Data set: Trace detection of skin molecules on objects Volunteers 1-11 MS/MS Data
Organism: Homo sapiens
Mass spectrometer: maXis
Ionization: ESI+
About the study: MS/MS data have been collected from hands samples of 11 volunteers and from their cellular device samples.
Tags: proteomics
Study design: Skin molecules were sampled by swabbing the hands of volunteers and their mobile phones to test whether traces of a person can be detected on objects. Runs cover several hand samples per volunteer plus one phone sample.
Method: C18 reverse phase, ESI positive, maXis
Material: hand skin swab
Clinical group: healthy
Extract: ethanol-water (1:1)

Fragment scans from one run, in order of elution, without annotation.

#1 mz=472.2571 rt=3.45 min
strong (>30%): 472.251
medium (5-30%): 89.057 133.085 191.124 205.127 207.049 210.120 241.138 320.014 330.176 408.185 439.762 440.534 442.536 449.142 468.930 469.274 469.758

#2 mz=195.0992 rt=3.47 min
strong (>30%): 135.054 171.076 174.015 195.098
medium (5-30%): 91.076 137.056 151.042 153.105 153.953 167.114 171.954 188.021

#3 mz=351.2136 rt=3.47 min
strong (>30%): 351.212
medium (5-30%): 127.038 161.117 171.084 251.160 255.113 266.768 271.178 275.076 290.151 292.109 293.174 313.959 317.146 333.206 335.186 349.165 349.203

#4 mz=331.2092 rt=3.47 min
strong (>30%): 236.075 329.188 331.209
medium (5-30%): 105.073 151.072 158.094 160.134 160.985 172.100 221.111 243.094 249.103 262.146 267.129 272.890 313.138 314.174 329.656

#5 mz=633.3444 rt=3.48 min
strong (>30%): 633.337
medium (5-30%): 133.083 149.103 178.090 208.113 276.090 281.056 296.843 324.247 347.151 391.156 409.235 460.723 496.801 571.093 630.345 630.887 631.375

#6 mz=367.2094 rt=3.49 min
strong (>30%): 183.101 195.097 365.192 367.208
medium (5-30%): 123.112 151.069 181.083 205.923 233.113 240.055 247.083 251.128 291.161 309.196 311.736 323.081 349.181 353.202

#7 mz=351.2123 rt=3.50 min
strong (>30%): 351.216
medium (5-30%): 110.109 133.096 147.118 179.103 188.100 209.149 215.075 251.126 291.106 293.024 294.179 295.200 329.043 336.181 343.731 349.099 349.251

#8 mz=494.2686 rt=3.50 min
strong (>30%): 494.270
medium (5-30%): 182.160 209.120 243.172 254.145 257.172 310.024 416.075 434.975 452.986 457.194 469.240 473.562 473.922 479.245 483.770 491.787 492.268

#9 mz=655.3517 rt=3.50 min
strong (>30%): 655.353
medium (5-30%): 189.092 271.991 285.105 378.125 496.952 555.155 606.982 637.035 641.586 644.344 644.857 646.365 650.689 651.995 652.353 653.290 653.339

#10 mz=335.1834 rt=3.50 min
strong (>30%): 335.181
medium (5-30%): 107.084 109.107 137.056 155.100 175.148 202.994 205.113 223.100 235.031 263.142 272.237 297.803 299.194 301.179 315.151 333.140 333.188

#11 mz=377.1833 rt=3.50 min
strong (>30%): 105.071 111.090 129.052 150.849 192.140 203.089 205.042 208.129 213.112 213.152 225.167 279.122 298.167 309.160 337.185 343.392 354.152 361.220

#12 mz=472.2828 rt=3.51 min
strong (>30%): 97.065 102.065 110.071 127.078 134.092 143.038 182.160 193.122 243.150 274.127 306.174 311.160 415.288 438.283 445.239 448.724 449.681 470.201

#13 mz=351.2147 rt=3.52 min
strong (>30%): 351.214
medium (5-30%): 152.036 156.855 187.027 189.133 197.042 226.194 229.907 233.151 235.092 263.100 271.060 303.188 329.209 341.251 349.163 349.198
weak (<5%): 101.059

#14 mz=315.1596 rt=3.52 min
strong (>30%): 111.046 144.087 149.056 164.125 182.075 191.080 199.071 205.130 211.072 225.091 237.098 242.090 262.130 278.030 279.138 280.160 298.088 313.091

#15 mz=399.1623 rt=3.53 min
strong (>30%): 112.020 299.160 362.181 397.182 399.167
medium (5-30%): 107.048 115.091 161.018 179.031 191.115 203.087 207.012 237.140 249.066 339.244 365.173 381.194 389.722

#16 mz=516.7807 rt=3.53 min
strong (>30%): 132.100 263.142 275.086 365.215 409.038 496.429 509.345 514.254 514.809 515.238 516.784
medium (5-30%): 89.058 156.134 163.089 169.128 220.122 271.063 423.499

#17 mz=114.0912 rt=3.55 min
strong (>30%): 114.091
medium (5-30%): 86.060 97.065

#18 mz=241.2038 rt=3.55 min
strong (>30%): 109.068 123.115 165.123 188.032 213.044 241.204
medium (5-30%): 97.061 111.041 116.976 125.095 128.985 138.986 183.123 197.009 199.993 203.257 211.876 228.158

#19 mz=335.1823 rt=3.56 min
strong (>30%): 263.087 289.119 313.117 335.181
medium (5-30%): 114.094 125.135 131.085 137.059 165.092 231.087 235.108 249.050 249.128 264.050 275.158 286.938 317.677 325.147

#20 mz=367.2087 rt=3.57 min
strong (>30%): 365.191 367.210
medium (5-30%): 89.064 141.892 143.027 154.951 207.138 213.966 251.124 265.141 277.059 282.141 314.191 317.224 332.911 338.102 347.106 364.854

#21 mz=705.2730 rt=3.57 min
strong (>30%): 181.048 343.103
medium (5-30%): 182.051 199.057 233.078 242.118 257.099 323.149 340.127 343.009 384.249 397.170 531.307 533.110 547.091 639.130 702.034 702.224

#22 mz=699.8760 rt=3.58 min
strong (>30%): 89.060 133.096 176.189 181.047 299.078 325.093 328.116 341.170 401.208 525.277 657.390 663.334 664.236 665.903 691.655 697.909 698.024 699.875

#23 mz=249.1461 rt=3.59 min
strong (>30%): 85.063 90.977 125.058 143.992 151.069 151.108 186.997 197.081 215.078 228.092 245.064 249.148
medium (5-30%): 127.016 135.047 192.148 209.086 211.023 212.053

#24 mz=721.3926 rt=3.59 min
strong (>30%): 710.398 713.362 718.870 719.408 721.389
medium (5-30%): 177.109 239.150 406.102 423.250 527.120 580.619 618.250 665.902 691.032 691.361 695.169 703.399 718.910

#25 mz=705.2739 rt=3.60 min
strong (>30%): 137.060 157.133 181.045 181.070 182.045 199.061 335.142 341.353 343.103 355.055 369.198 383.107 477.579 627.159 635.304 653.250 661.675 693.303

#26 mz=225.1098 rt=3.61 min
strong (>30%): 225.111
medium (5-30%): 95.090 132.015 132.959 141.961 143.994 144.991 181.131 185.087 195.023 204.092 205.105 207.106 207.989 210.180 212.096 222.180 223.088

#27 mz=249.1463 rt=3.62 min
strong (>30%): 111.016 119.090 123.112 147.118 192.173 198.037 201.094 219.164 221.037 229.150 229.991 245.108 247.239

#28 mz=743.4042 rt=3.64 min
strong (>30%): 133.094 698.309 743.402
medium (5-30%): 345.859 371.100 378.110 511.138 561.123 586.409 618.602 624.363 630.172 662.377 696.258 696.890 740.013 740.727 740.899

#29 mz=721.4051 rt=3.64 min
strong (>30%): 111.039 127.081 149.067 191.105 207.061 344.108 344.219 382.216 399.135 488.252 607.208 654.222 669.192 669.928 689.350 717.901 718.395 718.899

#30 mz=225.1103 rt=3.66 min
strong (>30%): 99.040 109.101 158.973 165.133 185.093 186.079 210.146 220.958 225.109
medium (5-30%): 127.110 144.102 184.960 200.964 202.966 203.034 207.095
